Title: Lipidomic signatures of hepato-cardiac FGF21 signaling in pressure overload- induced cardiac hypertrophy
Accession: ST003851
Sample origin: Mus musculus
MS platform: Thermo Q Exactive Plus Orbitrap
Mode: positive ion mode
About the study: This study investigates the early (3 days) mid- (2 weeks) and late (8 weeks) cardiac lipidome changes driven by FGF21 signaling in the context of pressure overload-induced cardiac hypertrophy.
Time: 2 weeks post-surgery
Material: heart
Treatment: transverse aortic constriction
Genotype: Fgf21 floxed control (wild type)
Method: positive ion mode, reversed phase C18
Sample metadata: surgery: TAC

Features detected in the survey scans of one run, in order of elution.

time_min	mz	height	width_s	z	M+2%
8.57	183.7646	1.6e5	9	-	-
8.57	371.3146	1.6e5	30	-	-
8.57	195.1221	1.3e5	8	-	-
8.57	223.1108	1.2e5	7	-	-
8.61	792.6205	4.4e5	11	-	-
8.61	772.5234	4.0e5	13	-	-
8.61	856.5595	2.2e5	17	-	-
8.61	882.6050	2.0e5	14	-	-
8.61	872.5560	1.9e5	9	-	-
8.61	535.8758	1.6e5	12	-	-
8.61	367.3073	1.3e5	8	-	-
8.64	169.1695	1.0e6	14	-	-
8.64	605.5498	4.6e5	16	1	-
8.64	1490.1076	1.9e5	10	-	-
8.64	225.1309	1.7e5	18	-	-
8.64	440.3574	1.3e5	13	-	-
8.65	240.2427	1.9e5	19	-	-
8.65	162.0757	1.4e5	30	-	-
8.65	1193.3316	1.3e5	6	-	-
8.68	837.5458	3.7e5	20	-	-
8.68	337.2728	1.4e5	12	-	-
8.68	161.1069	1.2e5	24	-	-
8.68	300.2008	1.1e5	15	-	-
8.68	339.2884	8.0e4	6	-	-
8.70	841.5751	6.7e5	18	-	-
8.70	816.5898	1.8e5	10	-	-
8.70	338.3408	1.8e5	28	-	-
8.70	686.5711	1.3e5	6	-	-
8.70	178.1222	1.3e5	23	-	-
8.70	186.8488	1.2e5	11	-	-
8.70	486.3546	1.1e5	11	-	-
8.70	186.9714	9.1e4	9	-	-
8.72	186.8511	2.5e5	13	-	-
8.72	849.6177	2.4e5	8	-	-
8.72	212.2116	2.0e5	26	-	-
8.72	396.3313	1.3e5	20	-	-
8.72	186.9797	1.1e5	11	-	-
8.72	158.1536	1.1e5	9	-	-
8.72	432.2796	9.6e4	16	-	-
8.72	258.2784	8.0e4	8	-	-
